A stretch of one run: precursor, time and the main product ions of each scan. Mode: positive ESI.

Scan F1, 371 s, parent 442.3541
{442.354, 100}
{440.336, 11}
{440.251, 2}
{419.156, 2}
{363.248, 2}
{345.243, 2}
{147.114, 1}
{144.105, 3}
{85.027, 10}
{83.083, 1}

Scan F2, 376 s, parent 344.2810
{344.282, 100}
{342.303, 4}
{326.256, 4}
{285.208, 11}
{216.036, 4}
{163.078, 4}
{145.112, 3}
{128.134, 4}
{114.125, 5}
{85.027, 35}

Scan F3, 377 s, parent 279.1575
{279.157, 100}
{266.162, 4}
{255.152, 3}
{248.149, 7}
{246.139, 3}
{237.142, 7}
{227.125, 2}
{225.132, 7}
{177.088, 5}
{151.155, 2}

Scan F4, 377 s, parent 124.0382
{124.038, 100}
{113.961, 7}
{84.957, 8}

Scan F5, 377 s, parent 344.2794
{344.283, 100}
{342.334, 8}
{297.191, 10}
{291.134, 8}
{219.138, 9}
{187.131, 10}
{185.051, 8}
{168.136, 9}
{127.075, 8}
{85.028, 14}

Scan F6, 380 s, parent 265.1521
{253.066, 31}
{249.094, 21}
{244.120, 100}
{230.131, 24}
{227.052, 29}
{224.126, 36}
{223.115, 30}
{207.011, 22}
{206.115, 21}
{136.116, 20}

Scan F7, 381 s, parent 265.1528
{257.051, 72}
{252.161, 100}
{252.122, 70}
{245.136, 68}
{245.112, 64}
{232.120, 64}
{221.029, 62}
{163.077, 64}
{135.123, 74}
{83.084, 76}

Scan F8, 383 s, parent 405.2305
{405.230, 18}
{391.289, 26}
{377.196, 29}
{373.274, 17}
{359.190, 100}
{355.263, 14}
{277.216, 66}
{147.115, 19}
{119.083, 15}
{95.084, 13}

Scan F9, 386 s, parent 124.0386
{124.040, 100}
{95.085, 5}
{90.948, 4}

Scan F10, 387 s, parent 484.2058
{482.355, 7}
{481.286, 8}
{479.199, 18}
{462.193, 11}
{461.190, 100}
{443.182, 8}
{433.155, 7}
{379.213, 15}
{379.111, 7}
{335.192, 17}

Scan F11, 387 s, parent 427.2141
{427.215, 100}
{425.251, 11}
{363.252, 18}
{348.259, 8}
{347.257, 73}
{345.243, 33}
{329.245, 32}
{286.249, 12}
{285.243, 88}
{223.132, 15}

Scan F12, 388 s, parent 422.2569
{420.306, 12}
{377.217, 12}
{360.199, 14}
{359.189, 100}
{307.266, 22}
{285.245, 53}
{277.218, 31}
{252.187, 12}
{162.134, 11}
{83.087, 11}

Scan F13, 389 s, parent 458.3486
{458.349, 100}
{456.343, 15}
{456.255, 9}
{381.270, 14}
{363.237, 8}
{361.203, 7}
{238.155, 7}
{151.116, 7}
{121.039, 10}
{85.027, 18}

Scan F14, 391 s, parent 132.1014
{132.102, 100}
{120.022, 4}
{116.001, 5}
{113.968, 13}
{112.028, 9}
{107.015, 4}
{106.014, 5}
{100.014, 5}
{86.094, 90}

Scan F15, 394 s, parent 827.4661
{439.205, 6}
{438.198, 25}
{437.195, 100}
{413.314, 6}
{412.307, 19}

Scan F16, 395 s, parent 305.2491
{305.252, 100}
{293.172, 14}
{262.193, 13}
{161.132, 21}
{159.115, 13}
{135.121, 13}
{131.000, 19}
{107.083, 15}
{93.070, 21}
{81.066, 20}

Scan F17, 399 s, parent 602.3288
{602.331, 42}
{584.322, 9}
{566.310, 5}
{304.083, 9}
{300.259, 20}
{299.259, 100}
{268.062, 8}
{243.237, 6}
{220.037, 6}

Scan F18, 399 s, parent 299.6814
{286.170, 21}
{265.159, 100}
{262.330, 18}
{257.155, 27}
{256.151, 96}
{247.148, 50}
{238.144, 19}
{233.127, 21}
{229.141, 41}
{123.109, 21}

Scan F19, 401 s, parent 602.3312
{602.328, 30}
{584.327, 12}
{566.310, 8}
{559.269, 6}
{304.078, 17}
{300.264, 25}
{299.259, 100}
{286.066, 6}
{220.039, 10}
{188.092, 6}

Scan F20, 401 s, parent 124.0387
{124.039, 100}
{100.031, 5}
{96.045, 3}

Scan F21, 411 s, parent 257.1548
{246.151, 49}
{237.145, 21}
{234.140, 73}
{233.132, 13}
{225.134, 100}
{216.130, 30}
{184.093, 12}
{170.078, 10}
{107.082, 9}
{83.084, 14}

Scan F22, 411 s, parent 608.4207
{608.421, 100}
{467.272, 24}
{450.266, 18}
{449.258, 59}
{432.254, 12}
{431.249, 43}
{413.238, 30}
{395.228, 22}
{358.285, 23}
{357.280, 96}

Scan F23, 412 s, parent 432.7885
{431.248, 83}
{421.782, 25}
{421.280, 59}
{413.237, 75}
{412.778, 27}
{412.277, 71}
{396.232, 15}
{395.227, 26}
{358.283, 16}
{357.281, 100}

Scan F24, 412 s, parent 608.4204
{608.424, 100}
{467.268, 15}
{450.258, 10}
{449.258, 45}
{432.251, 11}
{431.247, 41}
{413.235, 29}
{358.283, 15}
{357.279, 89}
{307.265, 9}

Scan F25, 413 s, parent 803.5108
{415.284, 29}
{413.267, 10}
{412.220, 11}
{411.219, 46}
{357.281, 14}
{347.257, 55}
{330.250, 21}
{329.247, 100}
{308.268, 15}
{307.265, 22}

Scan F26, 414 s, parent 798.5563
{411.220, 28}
{406.262, 21}
{357.285, 5}
{348.262, 6}
{347.257, 32}
{330.248, 8}
{329.246, 73}
{308.268, 25}
{307.264, 100}
{261.223, 8}

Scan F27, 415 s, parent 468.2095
{463.203, 77}
{446.201, 16}
{445.195, 94}
{399.240, 28}
{382.240, 14}
{381.231, 100}
{363.221, 22}
{353.200, 20}
{335.190, 30}
{195.044, 13}

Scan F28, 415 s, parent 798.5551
{411.218, 30}
{406.264, 11}
{348.257, 7}
{347.256, 47}
{330.250, 21}
{329.246, 100}
{308.269, 23}
{307.264, 85}
{261.221, 6}

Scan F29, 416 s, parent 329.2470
{295.148, 51}
{263.240, 100}
{222.122, 55}
{195.178, 58}
{195.145, 51}
{188.924, 49}
{179.178, 49}
{167.181, 62}
{133.104, 48}
{121.103, 57}

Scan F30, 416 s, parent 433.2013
{433.202, 100}
{421.285, 3}
{415.340, 3}
{370.248, 6}
{369.241, 22}
{345.246, 5}
{324.201, 6}
{323.199, 13}
{249.151, 3}
{129.097, 3}

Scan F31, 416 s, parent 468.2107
{463.203, 61}
{446.207, 23}
{445.192, 63}
{399.242, 34}
{382.235, 27}
{381.233, 100}
{363.214, 14}
{353.199, 24}
{335.191, 23}
{307.262, 15}

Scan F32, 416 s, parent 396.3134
{396.312, 100}
{394.283, 2}
{357.280, 7}
{233.227, 2}
{144.100, 2}
{137.131, 7}
{135.117, 3}
{133.059, 2}
{109.102, 2}
{85.027, 19}

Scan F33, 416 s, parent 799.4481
{412.220, 8}
{411.218, 33}
{406.260, 8}
{348.259, 9}
{347.258, 50}
{330.252, 21}
{329.247, 100}
{308.270, 11}
{307.265, 47}
{261.220, 6}

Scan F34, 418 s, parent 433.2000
{433.198, 100}
{431.289, 5}
{398.327, 4}
{397.305, 6}
{370.241, 7}
{369.238, 24}
{324.200, 7}
{323.192, 9}
{307.265, 8}
{109.099, 5}

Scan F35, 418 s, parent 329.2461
{329.247, 100}
{327.311, 16}
{327.268, 18}
{311.241, 14}
{310.188, 13}
{307.163, 16}
{294.211, 17}
{265.249, 22}
{131.084, 14}
{85.100, 13}

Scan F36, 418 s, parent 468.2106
{463.208, 33}
{446.192, 16}
{445.198, 100}
{415.327, 14}
{399.240, 35}
{382.246, 19}
{381.235, 74}
{363.213, 15}
{353.201, 13}
{335.190, 27}

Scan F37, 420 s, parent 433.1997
{433.198, 100}
{431.274, 7}
{431.251, 5}
{417.296, 5}
{414.313, 6}
{385.202, 6}
{370.255, 5}
{369.239, 26}
{323.198, 16}
{307.276, 5}

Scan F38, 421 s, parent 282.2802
{282.282, 100}
{267.139, 4}
{264.273, 11}
{258.130, 4}
{252.267, 5}
{210.968, 5}
{136.930, 5}
{123.119, 6}
{95.082, 4}
{81.069, 5}

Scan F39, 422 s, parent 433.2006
{433.199, 100}
{431.299, 10}
{417.299, 5}
{385.194, 9}
{369.240, 41}
{324.219, 5}
{323.187, 5}
{307.265, 6}
{205.175, 5}
{81.067, 10}

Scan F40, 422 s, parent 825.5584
{441.287, 16}
{440.278, 97}
{433.199, 31}
{422.264, 10}
{308.265, 17}
{307.264, 100}
{300.263, 11}
{299.258, 61}
{261.223, 11}
{151.148, 8}

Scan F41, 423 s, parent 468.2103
{464.206, 10}
{446.197, 18}
{445.195, 100}
{427.184, 14}
{399.241, 31}
{382.237, 14}
{381.232, 72}
{363.221, 13}
{335.187, 28}
{299.259, 27}

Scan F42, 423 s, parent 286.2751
{286.275, 100}
{276.154, 2}
{269.252, 2}
{268.266, 11}
{268.161, 2}
{256.262, 9}
{256.225, 2}
{251.236, 2}
{240.273, 2}
{153.094, 2}

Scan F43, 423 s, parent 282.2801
{282.280, 100}
{265.292, 12}
{264.275, 18}
{258.135, 9}
{252.266, 9}
{249.124, 13}
{228.977, 13}
{202.101, 8}
{192.959, 12}
{96.093, 8}

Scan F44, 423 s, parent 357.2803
{357.280, 100}
{355.290, 25}
{355.246, 23}
{263.236, 17}
{263.208, 15}
{247.172, 16}
{245.173, 12}
{215.183, 22}
{137.060, 11}
{135.113, 13}

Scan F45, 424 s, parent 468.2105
{463.205, 13}
{446.197, 19}
{445.195, 100}
{427.177, 13}
{399.240, 15}
{382.238, 19}
{381.232, 55}
{353.209, 20}
{317.180, 13}
{299.258, 35}

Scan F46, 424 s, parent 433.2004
{433.201, 100}
{431.298, 5}
{431.263, 6}
{431.217, 6}
{415.214, 5}
{369.240, 23}
{323.198, 13}
{153.098, 6}
{133.102, 9}
{86.100, 6}

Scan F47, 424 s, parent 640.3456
{640.352, 100}
{622.338, 48}
{604.329, 24}
{557.305, 28}
{556.309, 59}
{337.274, 88}
{313.273, 31}
{220.038, 31}
{188.090, 42}
{122.058, 20}

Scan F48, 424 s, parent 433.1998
{433.200, 100}
{431.256, 9}
{387.252, 9}
{369.243, 16}
{345.244, 5}
{323.187, 10}
{321.228, 5}
{303.233, 6}
{135.117, 5}
{95.087, 6}

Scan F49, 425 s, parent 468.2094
{466.339, 21}
{463.206, 17}
{446.207, 17}
{445.192, 100}
{430.317, 39}
{381.235, 50}
{363.225, 15}
{353.209, 15}
{335.192, 17}
{299.259, 29}

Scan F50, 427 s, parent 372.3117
{372.313, 100}
{357.273, 2}
{355.261, 2}
{323.304, 2}
{314.243, 3}
{313.237, 8}
{211.207, 2}
{147.115, 3}
{144.102, 3}
{85.027, 35}

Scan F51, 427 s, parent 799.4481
{799.438, 6}
{413.229, 7}
{412.221, 15}
{411.220, 41}
{348.259, 14}
{347.258, 41}
{330.249, 18}
{329.246, 100}
{308.270, 7}
{307.264, 23}

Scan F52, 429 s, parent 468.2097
{466.342, 34}
{463.207, 31}
{448.323, 32}
{445.191, 100}
{430.318, 69}
{399.249, 47}
{381.235, 95}
{363.226, 40}
{335.188, 48}
{325.274, 75}

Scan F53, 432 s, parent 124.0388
{124.039, 100}
{121.032, 4}
{78.032, 3}

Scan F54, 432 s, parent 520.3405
{520.341, 56}
{337.277, 5}
{185.076, 5}
{184.074, 100}
{124.999, 6}

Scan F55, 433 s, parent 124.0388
{124.038, 100}
{114.959, 5}
{107.058, 4}
{84.959, 3}
{84.040, 3}

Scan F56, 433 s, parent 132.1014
{132.102, 100}
{112.028, 9}
{86.095, 88}

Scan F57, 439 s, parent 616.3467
{616.348, 100}
{598.336, 19}
{580.326, 17}
{562.316, 7}
{532.307, 32}
{514.302, 7}
{314.281, 15}
{313.273, 63}
{188.092, 23}
{140.070, 7}

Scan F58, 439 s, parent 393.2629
{393.263, 80}
{391.246, 100}
{373.274, 5}
{337.211, 6}
{309.278, 9}
{263.239, 15}
{245.228, 21}
{165.163, 5}
{95.082, 5}

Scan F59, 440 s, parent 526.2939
{526.301, 100}
{524.333, 31}
{524.273, 77}
{523.366, 28}
{523.311, 29}
{508.279, 27}
{385.274, 34}
{307.261, 30}
{184.074, 39}
{81.067, 34}

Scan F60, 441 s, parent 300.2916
{300.294, 100}
{282.276, 37}
{271.280, 24}
{270.277, 50}
{254.284, 30}
{252.225, 10}
{203.086, 10}
{189.173, 13}
{179.001, 10}
{107.086, 13}

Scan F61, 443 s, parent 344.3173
{344.317, 100}
{326.308, 2}
{301.295, 6}
{300.291, 34}
{283.280, 5}
{282.282, 15}
{270.283, 5}
{264.271, 3}
{252.270, 2}
{88.074, 5}

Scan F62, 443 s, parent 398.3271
{398.328, 100}
{396.321, 2}
{379.322, 2}
{339.252, 4}
{237.219, 2}
{163.110, 2}
{144.099, 4}
{135.119, 2}
{121.099, 2}
{85.027, 29}

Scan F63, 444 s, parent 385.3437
{385.344, 97}
{383.235, 23}
{366.302, 14}
{314.081, 17}
{277.199, 19}
{256.057, 15}
{176.965, 15}
{85.100, 22}
{85.027, 34}
{84.079, 100}

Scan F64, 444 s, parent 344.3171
{344.317, 100}
{326.307, 2}
{301.293, 9}
{300.291, 36}
{283.286, 4}
{282.280, 23}
{270.280, 2}
{264.266, 2}
{88.074, 5}

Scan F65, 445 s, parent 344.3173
{344.317, 100}
{301.293, 6}
{300.290, 33}
{283.284, 3}
{282.280, 17}
{270.281, 3}
{264.271, 1}
{254.286, 2}
{252.270, 2}
{88.074, 6}

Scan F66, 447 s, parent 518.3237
{518.323, 100}
{516.391, 26}
{516.302, 19}
{515.327, 26}
{515.238, 21}
{433.246, 17}
{380.187, 15}
{185.214, 15}
{184.074, 42}
{146.989, 15}

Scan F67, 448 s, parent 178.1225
{178.124, 100}
{168.023, 5}
{167.018, 12}
{161.131, 5}
{159.135, 7}
{153.938, 6}
{149.014, 6}
{131.000, 8}
{121.103, 5}

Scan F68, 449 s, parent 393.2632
{393.263, 100}
{391.247, 20}
{391.210, 3}
{351.171, 3}
{348.217, 3}
{331.108, 2}
{309.289, 4}
{306.176, 4}
{290.165, 2}
{242.090, 3}

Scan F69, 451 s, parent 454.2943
{454.294, 100}
{437.291, 4}
{436.284, 29}
{393.241, 7}
{341.288, 4}
{314.279, 14}
{313.275, 94}
{282.280, 10}
{216.067, 5}
{179.050, 4}

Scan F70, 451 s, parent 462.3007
{462.299, 100}
{415.266, 7}
{388.269, 9}
{308.296, 24}
{293.139, 6}
{290.286, 28}
{247.247, 11}
{209.149, 6}
{162.023, 9}
{135.084, 6}

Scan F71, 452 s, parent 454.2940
{454.294, 100}
{437.284, 6}
{436.284, 28}
{393.242, 5}
{314.279, 16}
{313.275, 96}
{282.280, 9}

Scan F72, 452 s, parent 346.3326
{346.333, 100}
{344.307, 1}
{329.320, 3}
{328.322, 16}
{311.315, 3}
{310.313, 16}
{298.311, 3}
{292.301, 2}
{284.298, 2}
{280.299, 2}

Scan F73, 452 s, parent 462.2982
{462.300, 100}
{444.284, 15}
{442.349, 12}
{415.281, 17}
{308.293, 14}
{291.288, 11}
{290.285, 28}
{162.023, 11}
{137.047, 42}
{81.068, 11}

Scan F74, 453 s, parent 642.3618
{642.363, 100}
{624.357, 29}
{606.335, 13}
{559.331, 11}
{558.324, 37}
{346.337, 11}
{340.294, 21}
{339.289, 86}
{188.093, 32}
{152.073, 13}

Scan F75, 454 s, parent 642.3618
{642.360, 87}
{624.346, 27}
{606.336, 16}
{558.322, 32}
{339.289, 100}
{313.278, 24}
{294.077, 17}
{220.036, 17}
{206.105, 17}
{188.091, 51}

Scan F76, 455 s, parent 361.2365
{361.235, 100}
{359.219, 13}
{353.235, 9}
{308.253, 7}
{277.183, 7}
{257.193, 11}
{223.068, 7}
{183.021, 7}
{163.079, 12}
{97.100, 6}

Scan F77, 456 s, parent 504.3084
{504.310, 100}
{502.385, 10}
{502.308, 21}
{501.320, 35}
{486.291, 27}
{364.287, 11}
{363.291, 52}
{339.220, 10}
{290.287, 11}
{164.008, 11}

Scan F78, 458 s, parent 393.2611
{393.260, 100}
{391.255, 11}
{355.882, 3}
{335.191, 3}
{335.153, 6}
{333.151, 6}
{189.164, 4}
{122.031, 4}
{109.094, 4}
{81.066, 4}

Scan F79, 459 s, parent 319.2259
{319.225, 100}
{317.204, 9}
{302.222, 9}
{301.230, 6}
{299.261, 29}
{294.187, 7}
{248.959, 6}
{137.133, 9}
{95.082, 9}
{85.100, 9}

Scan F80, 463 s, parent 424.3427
{424.343, 100}
{422.320, 1}
{422.215, 1}
{353.207, 1}
{335.188, 1}
{144.104, 1}
{107.082, 1}
{97.097, 1}
{86.031, 1}
{85.027, 11}

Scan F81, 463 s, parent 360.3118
{360.313, 100}
{343.306, 22}
{342.300, 100}
{324.293, 21}
{306.282, 7}
{283.284, 22}
{282.281, 70}
{265.253, 18}
{264.271, 41}
{135.118, 8}

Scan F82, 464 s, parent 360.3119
{360.314, 99}
{343.305, 26}
{342.302, 100}
{324.292, 25}
{300.292, 19}
{282.281, 65}
{265.254, 20}
{264.269, 46}
{254.283, 9}
{102.054, 9}

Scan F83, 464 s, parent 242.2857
{242.285, 100}
{225.222, 7}
{218.159, 8}
{213.154, 6}
{197.119, 4}
{195.115, 5}
{179.090, 6}
{147.979, 5}
{142.129, 6}
{99.045, 4}

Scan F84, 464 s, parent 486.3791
{486.379, 100}
{484.299, 2}
{353.269, 5}
{315.253, 6}
{314.278, 10}
{313.274, 39}
{279.230, 4}
{144.102, 4}
{95.083, 3}
{85.027, 8}

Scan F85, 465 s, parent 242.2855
{242.285, 100}
{233.146, 8}
{227.154, 12}
{221.810, 5}
{215.120, 5}
{209.149, 6}
{207.118, 6}
{173.006, 5}
{114.029, 6}
{112.958, 5}

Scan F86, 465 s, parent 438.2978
{438.300, 100}
{436.217, 2}
{420.289, 6}
{397.275, 3}
{395.251, 3}
{364.260, 2}
{357.282, 3}
{284.294, 13}
{267.291, 7}
{266.285, 41}

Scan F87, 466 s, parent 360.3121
{360.312, 67}
{343.305, 18}
{342.302, 100}
{325.291, 6}
{324.294, 18}
{300.289, 7}
{283.284, 7}
{282.281, 36}
{265.256, 9}
{264.270, 19}

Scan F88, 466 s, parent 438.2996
{438.299, 100}
{420.285, 5}
{395.263, 2}
{364.263, 3}
{284.296, 10}
{267.289, 8}
{266.285, 42}
{198.053, 3}
{155.011, 3}

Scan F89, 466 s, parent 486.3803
{486.379, 100}
{483.353, 3}
{353.275, 3}
{315.259, 10}
{314.279, 12}
{313.274, 41}
{297.245, 2}
{144.104, 4}
{85.027, 5}
{81.070, 3}

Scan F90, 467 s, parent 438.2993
{438.299, 100}
{420.289, 4}
{395.257, 2}
{364.263, 3}
{284.296, 6}
{267.290, 4}
{266.285, 26}
{198.054, 1}
{155.009, 3}
{142.025, 2}

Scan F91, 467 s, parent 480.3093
{480.310, 100}
{463.301, 4}
{462.299, 18}
{419.258, 8}
{340.297, 14}
{339.291, 96}
{308.297, 12}
{216.064, 4}
{155.011, 4}

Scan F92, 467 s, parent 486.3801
{486.379, 100}
{483.356, 6}
{381.266, 3}
{315.257, 8}
{314.275, 10}
{313.276, 72}
{307.264, 5}
{233.228, 5}
{104.105, 5}
{85.027, 7}

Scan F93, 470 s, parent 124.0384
{124.039, 100}
{79.055, 7}

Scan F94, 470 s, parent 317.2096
{317.210, 100}
{300.298, 6}
{297.302, 7}
{296.026, 3}
{222.120, 4}
{205.058, 4}
{184.050, 4}
{167.071, 5}
{162.068, 4}
{109.097, 3}

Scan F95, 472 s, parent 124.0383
{124.038, 100}
{122.064, 7}
{80.047, 6}

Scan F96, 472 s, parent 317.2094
{317.210, 100}
{315.308, 16}
{308.280, 2}
{286.176, 3}
{283.159, 3}
{272.173, 2}
{269.156, 2}
{141.131, 2}
{119.086, 2}
{81.069, 2}

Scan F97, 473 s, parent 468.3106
{468.310, 100}
{451.312, 12}
{450.288, 28}
{328.291, 20}
{327.292, 92}
{313.281, 17}
{296.300, 23}
{216.074, 12}
{196.141, 10}
{155.013, 12}

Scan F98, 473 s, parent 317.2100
{317.210, 100}
{315.309, 10}
{309.130, 2}
{301.234, 3}
{301.196, 2}
{263.237, 3}
{154.937, 2}
{133.082, 2}
{126.063, 2}
{109.102, 2}

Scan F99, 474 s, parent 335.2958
{335.296, 100}
{333.200, 18}
{312.709, 18}
{291.205, 20}
{269.250, 15}
{251.204, 20}
{251.126, 18}
{207.109, 32}
{155.109, 17}
{95.084, 35}

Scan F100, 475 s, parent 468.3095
{468.312, 100}
{466.344, 27}
{466.304, 25}
{450.298, 54}
{449.267, 18}
{327.292, 73}
{313.272, 70}
{296.293, 18}
{188.070, 16}
{155.009, 62}

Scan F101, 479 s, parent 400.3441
{400.344, 100}
{342.276, 2}
{341.269, 6}
{299.161, 2}
{144.104, 2}
{85.027, 17}

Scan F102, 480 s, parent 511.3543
{511.356, 29}
{509.305, 24}
{508.374, 30}
{340.299, 31}
{339.288, 85}
{307.265, 100}
{261.221, 21}
{188.073, 24}
{184.074, 49}
{95.084, 32}

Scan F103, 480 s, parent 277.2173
{277.219, 100}
{256.147, 13}
{179.106, 14}
{161.111, 13}
{154.967, 10}
{152.116, 12}
{145.047, 13}
{136.936, 13}
{133.102, 17}
{123.116, 13}

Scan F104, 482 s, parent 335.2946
{335.297, 100}
{333.202, 17}
{192.079, 15}
{189.163, 23}
{173.141, 16}
{151.156, 15}
{137.130, 14}
{133.105, 14}
{123.112, 20}
{81.067, 42}

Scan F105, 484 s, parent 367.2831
{367.283, 100}
{365.265, 20}
{365.140, 8}
{329.246, 6}
{324.330, 8}
{285.169, 6}
{263.326, 10}
{209.184, 8}
{143.088, 10}
{110.072, 6}

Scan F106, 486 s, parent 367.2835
{367.283, 100}
{365.330, 8}
{365.273, 17}
{353.251, 5}
{333.244, 5}
{324.325, 9}
{310.683, 5}
{231.218, 5}
{225.159, 5}
{203.182, 5}

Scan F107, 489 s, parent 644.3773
{644.381, 100}
{626.364, 13}
{608.358, 21}
{560.338, 31}
{342.310, 22}
{341.307, 89}
{317.210, 12}
{220.038, 13}
{188.092, 27}
{170.082, 13}

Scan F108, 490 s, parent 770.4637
{770.459, 100}
{767.488, 17}
{752.457, 31}
{734.439, 17}
{606.397, 22}
{605.401, 42}
{442.300, 21}
{441.299, 77}
{399.289, 26}
{394.339, 17}

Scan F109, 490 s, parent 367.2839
{367.284, 96}
{365.354, 53}
{365.269, 100}
{365.235, 11}
{354.737, 9}
{350.301, 13}
{347.344, 33}
{295.167, 13}
{264.270, 8}
{151.123, 9}

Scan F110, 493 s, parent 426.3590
{426.359, 100}
{368.287, 1}
{367.286, 3}
{265.254, 1}
{144.103, 1}
{95.086, 1}
{85.027, 13}

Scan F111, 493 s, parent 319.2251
{319.226, 100}
{317.674, 3}
{317.209, 14}
{279.135, 4}
{257.187, 3}
{252.260, 3}
{190.039, 3}
{149.094, 4}
{136.113, 3}
{133.821, 5}

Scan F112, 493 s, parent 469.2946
{469.293, 63}
{467.365, 5}
{467.263, 7}
{395.254, 19}
{297.283, 5}
{229.049, 41}
{173.020, 30}
{156.014, 5}
{155.011, 100}
{98.983, 24}

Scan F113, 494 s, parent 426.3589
{426.359, 100}
{367.286, 3}
{265.254, 1}
{144.103, 1}
{85.027, 16}

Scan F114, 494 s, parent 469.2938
{469.293, 59}
{395.257, 9}
{229.048, 30}
{173.021, 23}
{155.010, 100}
{98.982, 18}
{97.101, 6}

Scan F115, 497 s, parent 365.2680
{365.268, 100}
{363.346, 8}
{363.251, 43}
{345.331, 5}
{317.214, 3}
{307.264, 2}
{295.152, 2}
{283.095, 3}
{160.046, 2}

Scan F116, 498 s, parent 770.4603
{770.461, 100}
{753.459, 63}
{752.470, 82}
{624.402, 30}
{623.402, 41}
{345.119, 27}
{247.171, 28}
{189.132, 28}
{184.069, 25}
{145.060, 100}

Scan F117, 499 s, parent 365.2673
{365.267, 100}
{363.340, 6}
{363.251, 46}
{345.342, 4}
{339.218, 2}
{298.114, 2}
{202.156, 2}
{196.156, 2}
{150.107, 2}
{113.096, 2}

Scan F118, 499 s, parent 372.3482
{372.349, 100}
{370.318, 7}
{355.286, 6}
{354.338, 8}
{329.331, 5}
{328.322, 72}
{325.241, 6}
{311.318, 9}
{310.313, 39}
{93.068, 6}

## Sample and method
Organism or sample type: Mus musculus
Mass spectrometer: maXis
Preparation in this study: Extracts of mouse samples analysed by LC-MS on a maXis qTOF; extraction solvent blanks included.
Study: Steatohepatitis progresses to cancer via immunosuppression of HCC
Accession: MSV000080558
